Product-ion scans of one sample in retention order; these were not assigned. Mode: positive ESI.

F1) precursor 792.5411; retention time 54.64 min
m/z & intensité \\
184.0557 & 121 \\
606.6406 & 21 \\
607.6458 & 125 \\
651.5985 & 999 \\

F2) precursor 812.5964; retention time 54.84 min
m/z & intensité \\
184.0694 & 942 \\
185.0325 & 190 \\
186.1447 & 70 \\
207.9737 & 63 \\
605.6613 & 54 \\
627.5867 & 999 \\
714.6608 & 30 \\
725.5269 & 49 \\
753.6104 & 45 \\

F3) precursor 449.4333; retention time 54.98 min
m/z & intensité \\
141.0997 & 145 \\
197.1855 & 129 \\
211.1663 & 129 \\
225.1744 & 217 \\
239.2255 & 196 \\
253.2892 & 170 \\
267.2258 & 246 \\
281.2632 & 282 \\
291.2230 & 198 \\
295.2777 & 231 \\
309.3111 & 320 \\
323.3344 & 302 \\
351.3523 & 194 \\
365.3704 & 263 \\
379.3536 & 169 \\
393.3472 & 157 \\
403.4875 & 131 \\
431.4428 & 999 \\

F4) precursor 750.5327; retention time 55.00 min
m/z & intensité \\
184.0093 & 30 \\
266.2562 & 35 \\
267.2620 & 42 \\
364.3037 & 877 \\
365.2749 & 999 \\
366.2296 & 511 \\
375.3305 & 21 \\
385.2601 & 214 \\
386.2729 & 415 \\
387.2395 & 319 \\
390.2560 & 97 \\
393.3734 & 40 \\
609.5289 & 165 \\
732.4857 & 431 \\

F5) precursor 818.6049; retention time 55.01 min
m/z & intensité \\
184.0298 & 999 \\
631.6687 & 25 \\
632.6935 & 32 \\
633.6617 & 200 \\
635.5142 & 24 \\
677.6212 & 126 \\
759.5715 & 106 \\

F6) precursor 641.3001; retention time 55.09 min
m/z & intensité \\
153.1846 & 28 \\
249.2159 & 37 \\
267.2940 & 515 \\
295.3158 & 24 \\
309.3087 & 368 \\
335.3415 & 25 \\
340.0352 & 230 \\
510.5793 & 41 \\
511.5667 & 26 \\
515.4714 & 63 \\
529.1788 & 46 \\
557.4609 & 25 \\
583.6301 & 22 \\
584.5708 & 57 \\
585.4601 & 504 \\
622.7665 & 366 \\
623.7008 & 610 \\
624.3586 & 999 \\

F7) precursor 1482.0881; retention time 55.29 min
m/z & intensité \\
716.6667 & 580 \\
730.7087 & 75 \\
734.6749 & 481 \\
735.6595 & 719 \\
736.7140 & 459 \\
746.7103 & 580 \\
747.6947 & 999 \\
748.7100 & 563 \\
749.6984 & 131 \\
750.7484 & 82 \\
760.7637 & 92 \\
761.7421 & 109 \\
762.6938 & 97 \\
766.6466 & 669 \\
780.7787 & 88 \\
918.8905 & 42 \\
931.8008 & 71 \\
1423.2333 & 122 \\

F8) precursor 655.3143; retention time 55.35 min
m/z & intensité \\
263.3223 & 34 \\
281.2910 & 550 \\
339.9798 & 166 \\
341.3324 & 57 \\
369.3803 & 26 \\
371.3145 & 56 \\
599.6360 & 48 \\
636.7871 & 110 \\
638.1867 & 999 \\

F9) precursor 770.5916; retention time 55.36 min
m/z & intensité \\
184.0602 & 999 \\
185.0488 & 244 \\
186.0634 & 80 \\
629.5645 & 58 \\
647.6428 & 31 \\
727.5641 & 320 \\

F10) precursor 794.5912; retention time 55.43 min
m/z & intensité \\
184.0322 & 999 \\
185.0161 & 148 \\
185.9952 & 26 \\
526.3093 & 25 \\
527.3045 & 44 \\
553.3702 & 26 \\
611.5075 & 34 \\
653.5588 & 63 \\
735.4681 & 190 \\

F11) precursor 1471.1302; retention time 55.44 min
m/z & intensité \\
734.6332 & 419 \\
735.6622 & 999 \\
736.6586 & 939 \\
737.6401 & 441 \\
748.6487 & 63 \\
749.6796 & 141 \\
750.6893 & 121 \\
751.6240 & 68 \\
821.7916 & 20 \\
918.7339 & 41 \\
919.7023 & 64 \\
920.8427 & 32 \\
1412.0620 & 72 \\

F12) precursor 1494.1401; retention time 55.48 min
m/z & intensité \\
734.6738 & 919 \\
735.6372 & 72 \\
748.6653 & 132 \\
760.6736 & 999 \\
761.6238 & 81 \\
774.6919 & 136 \\
917.6903 & 54 \\
943.7531 & 52 \\
1435.1602 & 46 \\

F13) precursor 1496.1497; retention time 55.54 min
m/z & intensité \\
734.6854 & 594 \\
735.6658 & 969 \\
736.6337 & 482 \\
748.6537 & 93 \\
749.6501 & 134 \\
750.6613 & 84 \\
760.7582 & 609 \\
761.6947 & 999 \\
762.6439 & 594 \\
774.6693 & 78 \\
775.6914 & 149 \\
776.7211 & 92 \\
918.7191 & 61 \\
919.7163 & 48 \\
943.8033 & 28 \\
944.7814 & 66 \\
945.8400 & 38 \\
1437.1447 & 100 \\

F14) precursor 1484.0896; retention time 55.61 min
m/z & intensité \\
692.7062 & 71 \\
716.7777 & 290 \\
718.6790 & 805 \\
732.6956 & 119 \\
735.9197 & 79 \\
736.6627 & 72 \\
737.7614 & 54 \\
747.7917 & 55 \\
748.7605 & 233 \\
749.7762 & 99 \\
750.7184 & 196 \\
766.6450 & 999 \\
768.7854 & 763 \\
780.9164 & 76 \\
949.9247 & 117 \\
985.9419 & 76 \\
1118.0369 & 57 \\
1425.4165 & 138 \\

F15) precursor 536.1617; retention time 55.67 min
m/z & intensité \\
147.0651 & 165 \\
149.0443 & 456 \\
167.0547 & 53 \\
221.0835 & 134 \\
223.0628 & 98 \\
225.0425 & 26 \\
239.0938 & 38 \\
281.0500 & 999 \\
299.0606 & 643 \\
326.9649 & 130 \\
341.0164 & 146 \\
344.9752 & 147 \\
355.0689 & 28 \\
359.0273 & 92 \\
415.0352 & 504 \\
503.1052 & 24 \\

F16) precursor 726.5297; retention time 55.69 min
m/z & intensité \\
266.3312 & 23 \\
361.3279 & 149 \\
362.3121 & 303 \\
363.3398 & 202 \\
364.3167 & 779 \\
365.2966 & 999 \\
366.2710 & 538 \\
585.6441 & 53 \\
707.6539 & 81 \\
708.5933 & 391 \\

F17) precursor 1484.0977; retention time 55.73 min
m/z & intensité \\
585.6415 & 37 \\
692.5876 & 30 \\
718.5717 & 960 \\
719.4938 & 74 \\
732.7249 & 66 \\
742.7288 & 21 \\
768.6162 & 999 \\
769.6748 & 33 \\
782.7915 & 108 \\
901.6382 & 56 \\
951.6086 & 90 \\
1127.4274 & 21 \\
1427.0820 & 88 \\

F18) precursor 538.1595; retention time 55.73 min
m/z & intensité \\
147.0652 & 178 \\
149.0443 & 485 \\
151.0411 & 155 \\
221.0835 & 132 \\
223.0660 & 83 \\
281.0503 & 762 \\
282.0507 & 332 \\
283.0474 & 946 \\
299.0604 & 489 \\
300.0612 & 242 \\
301.0581 & 582 \\
343.0147 & 198 \\
346.9727 & 89 \\
361.0245 & 123 \\
415.0348 & 134 \\
416.0366 & 130 \\
417.0335 & 999 \\
505.1049 & 239 \\

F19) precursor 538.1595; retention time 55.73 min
m/z & intensité \\
281.0748 & 63 \\
282.1055 & 32 \\
283.0857 & 102 \\
505.1316 & 337 \\
519.8929 & 28 \\
521.1455 & 999 \\

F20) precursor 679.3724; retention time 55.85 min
m/z & intensité \\
305.3001 & 139 \\
322.0166 & 342 \\
323.3173 & 806 \\
623.4586 & 195 \\
660.9309 & 58 \\
662.3006 & 999 \\

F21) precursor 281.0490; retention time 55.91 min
m/z & intensité \\
265.0178 & 13 \\
281.0501 & 999 \\

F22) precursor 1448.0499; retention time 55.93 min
m/z & intensité \\
361.2829 & 119 \\
362.3522 & 48 \\
364.2266 & 318 \\
365.2596 & 114 \\
484.2641 & 21 \\
583.5332 & 95 \\
584.6136 & 97 \\
706.6143 & 42 \\
707.6785 & 45 \\
723.8735 & 87 \\
724.6146 & 975 \\
725.5763 & 999 \\
946.9033 & 152 \\
947.8481 & 256 \\

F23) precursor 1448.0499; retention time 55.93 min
m/z & intensité \\
361.2743 & 83 \\
364.2611 & 235 \\
583.5588 & 100 \\
706.6210 & 43 \\
724.5676 & 999 \\
725.1920 & 23 \\
946.2814 & 36 \\
946.9661 & 173 \\

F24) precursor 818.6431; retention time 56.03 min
m/z & intensité \\
184.0308 & 994 \\
506.5076 & 26 \\
552.4926 & 100 \\
631.7003 & 41 \\
632.6567 & 60 \\
633.6539 & 726 \\
677.6136 & 999 \\
758.6371 & 57 \\
759.6315 & 205 \\
760.6753 & 219 \\
800.7958 & 26 \\

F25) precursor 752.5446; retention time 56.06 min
m/z & intensité \\
102.0908 & 392 \\
184.1685 & 266 \\
302.1939 & 243 \\
303.2003 & 134 \\
361.2737 & 436 \\
362.2761 & 824 \\
363.2789 & 406 \\
364.2588 & 130 \\
368.3519 & 498 \\
369.3536 & 612 \\
387.2889 & 379 \\
388.2912 & 999 \\
389.2949 & 677 \\
390.2743 & 154 \\
391.2745 & 203 \\
392.2845 & 134 \\
652.5334 & 233 \\
684.8866 & 108 \\

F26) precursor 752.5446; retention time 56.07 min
m/z & intensité \\
361.3095 & 134 \\
362.3006 & 235 \\
363.3114 & 147 \\
364.2833 & 472 \\
365.2781 & 569 \\
366.2890 & 296 \\
368.3855 & 114 \\
369.3772 & 61 \\
387.3164 & 147 \\
388.3337 & 278 \\
389.3592 & 212 \\
390.3148 & 642 \\
391.2950 & 999 \\
392.2895 & 544 \\
611.4936 & 201 \\
651.6967 & 38 \\
652.6459 & 42 \\
734.6183 & 572 \\

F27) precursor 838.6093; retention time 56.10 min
m/z & intensité \\
184.0580 & 411 \\
185.0639 & 119 \\
186.1016 & 35 \\
653.6188 & 999 \\

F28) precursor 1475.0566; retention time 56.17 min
m/z & intensité \\
361.3880 & 87 \\
364.3373 & 107 \\
365.2470 & 170 \\
390.2979 & 252 \\
391.2617 & 108 \\
583.7253 & 120 \\
609.7795 & 56 \\
610.5846 & 82 \\
707.7502 & 113 \\
724.5624 & 999 \\
725.6453 & 695 \\
750.6904 & 759 \\
751.6543 & 927 \\
768.6873 & 52 \\
769.9657 & 186 \\
947.6959 & 187 \\
973.1971 & 301 \\
973.9966 & 152 \\

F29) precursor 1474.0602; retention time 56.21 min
m/z & intensité \\
361.3932 & 87 \\
364.1829 & 216 \\
387.2704 & 49 \\
390.2946 & 150 \\
583.4447 & 100 \\
609.6371 & 127 \\
706.8115 & 95 \\
724.6211 & 576 \\
732.5270 & 79 \\
750.6204 & 999 \\
760.9091 & 79 \\
768.5685 & 62 \\
770.1584 & 28 \\
782.3226 & 99 \\
787.7555 & 24 \\
905.3857 & 64 \\
946.9609 & 70 \\
972.6505 & 263 \\

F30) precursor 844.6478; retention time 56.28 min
m/z & intensité \\
184.0532 & 133 \\
657.6185 & 41 \\
658.9579 & 76 \\
659.6868 & 999 \\
703.6445 & 69 \\
784.7160 & 23 \\
785.6883 & 48 \\
786.6973 & 205 \\

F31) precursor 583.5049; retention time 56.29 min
m/z & intensité \\
203.1772 & 58 \\
261.2760 & 32 \\
267.1266 & 59 \\
269.2104 & 138 \\
271.2677 & 35 \\
277.2664 & 43 \\
279.2699 & 636 \\
281.1976 & 29 \\
285.1886 & 116 \\
287.2580 & 41 \\
369.3550 & 38 \\
425.4572 & 30 \\
471.3807 & 69 \\
491.4727 & 108 \\
509.6117 & 37 \\
527.3653 & 999 \\
547.6221 & 33 \\
565.5118 & 289 \\

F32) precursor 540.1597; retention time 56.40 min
m/z & intensité \\
147.0652 & 225 \\
149.0444 & 578 \\
149.0619 & 181 \\
151.0410 & 494 \\
281.0503 & 290 \\
282.0504 & 272 \\
283.0475 & 999 \\
284.0481 & 368 \\
285.0449 & 377 \\
296.3305 & 179 \\
300.0613 & 183 \\
301.0580 & 618 \\
302.0575 & 258 \\
303.0547 & 256 \\
328.9610 & 181 \\
346.9726 & 206 \\
348.9712 & 185 \\
419.0315 & 227 \\

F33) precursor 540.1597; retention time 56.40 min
m/z & intensité \\
281.1303 & 23 \\
282.0486 & 26 \\
283.0703 & 78 \\
284.0190 & 26 \\
285.0750 & 40 \\
506.2390 & 29 \\
507.1068 & 305 \\
521.7024 & 37 \\
523.1152 & 999 \\

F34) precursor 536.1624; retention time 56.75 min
m/z & intensité \\
147.0652 & 177 \\
149.0444 & 467 \\
167.0551 & 48 \\
221.0837 & 135 \\
223.0629 & 92 \\
225.0425 & 39 \\
239.0944 & 38 \\
281.0503 & 999 \\
299.0608 & 639 \\
326.9649 & 157 \\
341.0167 & 149 \\
344.9753 & 172 \\
355.0686 & 28 \\
359.0274 & 107 \\
415.0355 & 400 \\

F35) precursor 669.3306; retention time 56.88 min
m/z & intensité \\
277.3017 & 76 \\
295.3073 & 692 \\
339.9861 & 242 \\
650.7623 & 75 \\
652.2567 & 999 \\

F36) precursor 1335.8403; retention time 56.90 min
m/z & intensité \\
526.7018 & 229 \\
628.5662 & 415 \\
752.4070 & 154 \\
770.9553 & 310 \\
780.8122 & 357 \\
786.7606 & 944 \\
796.5405 & 667 \\
810.7690 & 999 \\
812.0680 & 266 \\
812.7551 & 316 \\
952.7791 & 246 \\
970.9951 & 266 \\
989.7634 & 156 \\
1051.3546 & 172 \\
1114.8870 & 493 \\
1132.6968 & 462 \\
1173.6732 & 485 \\
1317.7614 & 228 \\

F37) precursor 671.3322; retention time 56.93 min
m/z & intensité \\
277.2597 & 50 \\
295.2767 & 359 \\
296.2850 & 170 \\
297.3061 & 158 \\
339.9906 & 53 \\
340.9223 & 31 \\
342.0085 & 120 \\
652.6823 & 32 \\
654.2163 & 999 \\

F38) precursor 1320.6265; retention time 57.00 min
m/z & intensité \\
367.2550 & 96 \\
611.6569 & 147 \\
612.6975 & 324 \\
628.5903 & 195 \\
629.7154 & 516 \\
630.7188 & 251 \\
631.6693 & 162 \\
760.7397 & 83 \\
810.7599 & 965 \\
811.6373 & 868 \\
954.8140 & 297 \\
955.8293 & 355 \\
1055.4698 & 87 \\
1116.1915 & 238 \\
1117.0042 & 610 \\
1117.9329 & 999 \\
1147.3032 & 89 \\
1158.9423 & 212 \\

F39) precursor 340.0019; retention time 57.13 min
m/z & intensité \\
104.0241 & 265 \\
108.9627 & 27 \\
195.2343 & 32 \\
197.0221 & 30 \\
218.9288 & 186 \\
225.2391 & 45 \\
247.2526 & 42 \\
263.0543 & 213 \\
266.2143 & 67 \\
276.0871 & 999 \\
276.9181 & 27 \\
280.3126 & 74 \\
296.3524 & 23 \\
304.2207 & 70 \\
321.3922 & 22 \\
323.3260 & 21 \\

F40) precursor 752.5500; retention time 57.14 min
m/z & intensité \\
184.0636 & 20 \\
361.2993 & 32 \\
362.3165 & 29 \\
363.3683 & 51 \\
364.3086 & 215 \\
365.3027 & 230 \\
366.2764 & 117 \\
387.3102 & 47 \\
388.3145 & 100 \\
389.3421 & 84 \\
390.2994 & 186 \\
391.2887 & 111 \\
392.2961 & 129 \\
393.2974 & 50 \\
394.3078 & 32 \\
611.5768 & 999 \\
734.6307 & 177 \\

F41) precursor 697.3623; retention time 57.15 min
m/z & intensité \\
283.3443 & 364 \\
284.3329 & 224 \\
340.0598 & 150 \\
424.3630 & 120 \\
452.4544 & 96 \\
523.4605 & 151 \\
566.6920 & 90 \\
573.6186 & 164 \\
577.5753 & 126 \\
585.6270 & 88 \\
594.6273 & 125 \\
599.6157 & 229 \\
641.5573 & 443 \\
650.6365 & 97 \\
662.7343 & 130 \\
678.7347 & 169 \\
679.6914 & 999 \\
680.5347 & 700 \\

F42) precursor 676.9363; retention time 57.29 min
m/z & intensité \\
184.1563 & 42 \\
199.2549 & 35 \\
293.2766 & 53 \\
308.3310 & 47 \\
364.3434 & 105 \\
365.3622 & 39 \\
367.2895 & 71 \\
369.4452 & 138 \\
537.3849 & 36 \\
565.1398 & 55 \\
593.4442 & 108 \\
616.5920 & 42 \\
619.6692 & 84 \\
620.4862 & 87 \\
621.4158 & 999 \\
622.0731 & 53 \\
658.6335 & 482 \\
659.6104 & 251 \\

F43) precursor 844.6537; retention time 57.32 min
m/z & intensité \\
95.0846 & 39 \\
109.1007 & 24 \\
123.1165 & 26 \\
125.0001 & 31 \\
184.0727 & 949 \\
281.2464 & 962 \\
309.2776 & 999 \\
659.5929 & 198 \\

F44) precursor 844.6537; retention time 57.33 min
m/z & intensité \\
184.0796 & 42 \\
281.2080 & 176 \\
309.2606 & 196 \\
657.6862 & 26 \\
658.7585 & 37 \\
659.6367 & 999 \\
703.7039 & 110 \\
785.7093 & 20 \\
786.6697 & 128 \\

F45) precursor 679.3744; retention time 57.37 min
m/z & intensité \\
305.2924 & 100 \\
322.0204 & 668 \\
323.3122 & 479 \\
567.4091 & 23 \\
623.4329 & 130 \\
660.3428 & 42 \\
661.1396 & 49 \\
662.2741 & 999 \\

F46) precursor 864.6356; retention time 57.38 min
m/z & intensité \\
184.0321 & 999 \\
185.0394 & 224 \\
186.0506 & 80 \\
262.0921 & 34 \\
679.6177 & 287 \\
752.6863 & 21 \\
766.6551 & 25 \\
777.4991 & 24 \\
846.7234 & 21 \\

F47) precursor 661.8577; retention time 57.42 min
m/z & intensité \\
493.2486 & 74 \\
549.3107 & 476 \\
550.3146 & 56 \\
605.3732 & 999 \\
606.3773 & 178 \\

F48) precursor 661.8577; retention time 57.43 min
m/z & intensité \\
549.2910 & 129 \\
550.3741 & 35 \\
605.3793 & 999 \\
606.3617 & 416 \\
643.6091 & 90 \\
644.6779 & 26 \\

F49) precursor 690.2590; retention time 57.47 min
m/z & intensité \\
92.0468 & 35 \\
93.0657 & 32 \\
99.9886 & 31 \\
132.1607 & 32 \\
135.9020 & 35 \\
184.0728 & 999 \\
226.1342 & 29 \\
227.2001 & 108 \\
247.7582 & 41 \\
283.2595 & 57 \\
296.7316 & 35 \\
467.2829 & 34 \\
522.9364 & 33 \\
560.9458 & 39 \\
577.3393 & 68 \\
578.3433 & 102 \\
633.4068 & 133 \\
634.4081 & 197 \\

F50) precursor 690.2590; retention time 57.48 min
m/z & intensité \\
184.1171 & 250 \\
227.2085 & 66 \\
304.0528 & 90 \\
377.3146 & 92 \\
433.3831 & 60 \\
443.3576 & 115 \\
444.3386 & 83 \\
500.4206 & 72 \\
549.5516 & 458 \\
567.2374 & 78 \\
568.5659 & 70 \\
633.4937 & 858 \\
634.4725 & 999 \\
653.7472 & 67 \\
654.8167 & 70 \\
671.6777 & 390 \\
672.6858 & 496 \\
673.5936 & 220 \\

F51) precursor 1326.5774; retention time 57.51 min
m/z & intensité \\
540.6979 & 34 \\
552.5890 & 50 \\
718.9178 & 26 \\
744.6943 & 84 \\
760.7556 & 37 \\
761.9084 & 67 \\
768.7490 & 30 \\
769.7821 & 22 \\
770.8655 & 47 \\
772.8973 & 36 \\
774.7327 & 155 \\
775.6364 & 47 \\
786.6741 & 999 \\
787.6983 & 488 \\
788.6565 & 159 \\
1255.2634 & 72 \\
1309.4740 & 26 \\

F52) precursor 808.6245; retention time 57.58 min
m/z & intensité \\
184.0096 & 866 \\
625.5547 & 178 \\
653.6587 & 25 \\
666.6083 & 37 \\
667.6021 & 126 \\
749.5345 & 999 \\
750.6454 & 36 \\
765.5526 & 21 \\

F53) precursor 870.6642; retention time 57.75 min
m/z & intensité \\
124.9993 & 34 \\
184.0728 & 999 \\
307.2622 & 331 \\
309.2776 & 500 \\
685.6082 & 31 \\

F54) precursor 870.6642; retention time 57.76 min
m/z & intensité \\
184.0303 & 117 \\
307.2930 & 414 \\
309.2663 & 656 \\
309.9424 & 22 \\
683.7737 & 51 \\
684.7620 & 53 \\
685.7245 & 999 \\
729.6656 & 347 \\
811.8555 & 28 \\
812.7417 & 348 \\
852.7813 & 40 \\
853.8026 & 34 \\

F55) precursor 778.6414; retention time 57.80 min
m/z & intensité \\
184.1071 & 47 \\
185.9981 & 26 \\
387.3401 & 121 \\
388.3196 & 180 \\
389.3694 & 183 \\
390.2875 & 507 \\
391.3130 & 589 \\
392.2791 & 384 \\
393.2469 & 60 \\
394.2963 & 32 \\
403.4243 & 42 \\
416.3757 & 30 \\
418.2781 & 28 \\
421.3921 & 81 \\
593.6425 & 58 \\
637.5305 & 999 \\
720.7191 & 46 \\
760.5870 & 239 \\

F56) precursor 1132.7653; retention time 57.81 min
m/z & intensité \\
309.2613 & 41 \\
610.7302 & 44 \\
628.6548 & 541 \\
646.5963 & 109 \\
720.6620 & 42 \\
721.6409 & 95 \\
790.7675 & 59 \\
808.7758 & 63 \\
952.7687 & 147 \\
970.6817 & 131 \\
1114.7797 & 999 \\

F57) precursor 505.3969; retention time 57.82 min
m/z & intensité \\
123.0927 & 87 \\
151.1718 & 66 \\
193.2323 & 49 \\
263.2301 & 52 \\
266.2863 & 69 \\
267.3221 & 66 \\
281.2867 & 60 \\
337.4072 & 52 \\
379.4448 & 57 \\
393.3119 & 114 \\
421.4309 & 66 \\
435.4297 & 56 \\
447.4171 & 95 \\
449.3915 & 74 \\
469.4677 & 114 \\
486.6731 & 54 \\
487.4918 & 999 \\
488.4189 & 57 \\

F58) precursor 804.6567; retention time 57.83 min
m/z & intensité \\
124.9991 & 35 \\
164.0082 & 20 \\
184.0728 & 999 \\
185.0762 & 297 \\
186.0770 & 292 \\
187.0807 & 56 \\
641.5502 & 29 \\
663.5234 & 52 \\

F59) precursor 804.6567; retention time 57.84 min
m/z & intensité \\
184.1138 & 132 \\
185.1032 & 40 \\
390.3086 & 51 \\
391.3301 & 82 \\
392.3738 & 46 \\
416.3868 & 37 \\
418.3392 & 40 \\
442.3600 & 45 \\
443.3920 & 79 \\
444.2878 & 46 \\
605.6017 & 57 \\
619.6168 & 999 \\
663.6340 & 543 \\
745.6046 & 117 \\
746.6855 & 180 \\
761.7194 & 65 \\
786.7488 & 111 \\
787.7833 & 59 \\

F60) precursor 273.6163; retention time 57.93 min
m/z & intensité \\
101.0267 & 224 \\
119.0877 & 205 \\
121.0277 & 347 \\
157.2067 & 208 \\
196.1115 & 999 \\
202.7909 & 266 \\
255.1735 & 491 \\
268.2126 & 234 \\

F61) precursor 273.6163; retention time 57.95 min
m/z & intensité \\
110.1066 & 93 \\
149.1630 & 243 \\
167.0839 & 92 \\
175.1599 & 151 \\
178.1974 & 101 \\
179.0027 & 145 \\
189.1727 & 83 \\
190.2017 & 88 \\
196.1823 & 137 \\
214.1602 & 132 \\
215.0103 & 179 \\
217.1772 & 258 \\
218.2694 & 82 \\
232.2773 & 187 \\
238.9466 & 293 \\
255.2775 & 498 \\
256.2241 & 758 \\
257.2550 & 999 \\

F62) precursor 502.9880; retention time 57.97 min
m/z & intensité \\
121.0043 & 44 \\
149.0338 & 324 \\
179.1388 & 202 \\
209.0921 & 21 \\
233.2925 & 22 \\
236.2141 & 66 \\
264.3137 & 85 \\
281.1808 & 34 \\
376.3529 & 342 \\
377.4117 & 113 \\
433.4579 & 23 \\
446.4033 & 65 \\
447.4780 & 88 \\
466.4547 & 89 \\
467.5143 & 70 \\
484.4595 & 104 \\
485.4339 & 999 \\
486.4628 & 49 \\

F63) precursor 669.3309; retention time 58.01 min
m/z & intensité \\
277.3387 & 118 \\
295.2844 & 827 \\
339.9989 & 313 \\
613.4547 & 99 \\
650.6097 & 182 \\
651.7597 & 406 \\
652.3778 & 999 \\

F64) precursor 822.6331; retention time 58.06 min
m/z & intensité \\
184.0394 & 999 \\
185.0515 & 26 \\
639.5487 & 58 \\
681.6183 & 102 \\
763.5091 & 297 \\

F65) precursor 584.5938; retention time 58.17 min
m/z & intensité \\
284.2840 & 82 \\
296.3248 & 388 \\
299.3198 & 85 \\
408.4669 & 108 \\
422.4876 & 68 \\
436.5349 & 75 \\
440.4465 & 89 \\
450.5265 & 71 \\
454.4796 & 186 \\
464.5479 & 75 \\
468.5023 & 209 \\
482.5130 & 202 \\
496.5404 & 203 \\
510.5534 & 182 \\
524.5481 & 124 \\
528.3654 & 51 \\
538.5690 & 105 \\
566.6260 & 999 \\

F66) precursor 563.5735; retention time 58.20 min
m/z & intensité \\
123.1542 & 220 \\
125.1634 & 169 \\
137.1675 & 206 \\
139.0427 & 199 \\
151.1265 & 436 \\
153.1097 & 140 \\
165.1107 & 218 \\
179.1776 & 153 \\
191.1752 & 98 \\
193.1917 & 438 \\
207.2219 & 110 \\
265.2246 & 93 \\
501.5602 & 107 \\
527.5486 & 424 \\
544.9460 & 92 \\
545.5845 & 999 \\
546.5054 & 355 \\
563.5699 & 550 \\

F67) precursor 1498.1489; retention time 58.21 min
m/z & intensité \\
389.3590 & 174 \\
630.6259 & 203 \\
722.6284 & 200 \\
723.7009 & 260 \\
746.6481 & 337 \\
747.8024 & 298 \\
749.7015 & 999 \\
754.5568 & 250 \\
762.8550 & 339 \\
771.8184 & 586 \\
775.4847 & 310 \\
794.5668 & 184 \\
796.4223 & 511 \\
812.2389 & 198 \\
907.1398 & 245 \\
993.8055 & 382 \\
1346.8862 & 300 \\
1455.0608 & 245 \\

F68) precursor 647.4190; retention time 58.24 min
m/z & intensité \\
423.1704 & 52 \\
479.2326 & 355 \\
535.2949 & 694 \\
591.3577 & 999 \\
647.4200 & 835 \\

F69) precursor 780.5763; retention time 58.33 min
m/z & intensité \\
389.4136 & 180 \\
390.3331 & 922 \\
391.2797 & 999 \\
392.2389 & 421 \\
393.2595 & 27 \\
394.2637 & 33 \\
395.2759 & 22 \\
639.5804 & 196 \\
761.6484 & 49 \\
762.6106 & 272 \\

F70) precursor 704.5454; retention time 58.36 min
m/z & intensité \\
184.1277 & 43 \\
227.2442 & 57 \\
311.3391 & 101 \\
313.3375 & 88 \\
314.3602 & 120 \\
315.3173 & 60 \\
339.3951 & 156 \\
340.3546 & 270 \\
341.3314 & 157 \\
364.3435 & 728 \\
365.3334 & 999 \\
366.3128 & 551 \\
390.3458 & 405 \\
391.3503 & 697 \\
392.3271 & 459 \\
563.6219 & 661 \\
685.7162 & 81 \\
686.6857 & 582 \\

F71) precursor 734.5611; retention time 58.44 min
m/z & intensité \\
184.0875 & 999 \\
266.2939 & 61 \\
292.3238 & 32 \\
591.5909 & 25 \\
592.7202 & 43 \\
593.6182 & 267 \\

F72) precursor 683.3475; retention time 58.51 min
m/z & intensité \\
291.3233 & 136 \\
309.3335 & 935 \\
340.0072 & 255 \\
536.6130 & 23 \\
537.6739 & 25 \\
559.6979 & 23 \\
627.5599 & 107 \\
664.1730 & 36 \\
665.1591 & 95 \\
666.3132 & 999 \\

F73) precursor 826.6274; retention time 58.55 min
m/z & intensité \\
184.0152 & 999 \\
307.1989 & 105 \\
309.2594 & 127 \\
641.5894 & 53 \\
767.4734 & 104 \\

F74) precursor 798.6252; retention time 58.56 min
m/z & intensité \\
184.0764 & 999 \\
185.0283 & 163 \\
186.0085 & 25 \\
657.6489 & 58 \\
755.5532 & 124 \\

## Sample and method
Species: Homo sapiens
MS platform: LTQ Orbitrap Velos
Preparation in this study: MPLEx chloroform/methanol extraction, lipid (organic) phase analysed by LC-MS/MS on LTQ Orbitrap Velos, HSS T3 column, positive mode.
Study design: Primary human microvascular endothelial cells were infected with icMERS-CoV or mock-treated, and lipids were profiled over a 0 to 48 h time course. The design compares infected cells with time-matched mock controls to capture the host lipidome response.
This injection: time: 36 h; material: primary human microvascular endothelial cells; extract: MPLEx chloroform phase (lipids); method: lipidomics, positive mode, HSS T3 column, LTQ Orbitrap Velos; treatment: mock infection
Title: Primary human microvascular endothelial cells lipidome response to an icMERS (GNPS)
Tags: omics, lipidomics, MERS-CoV
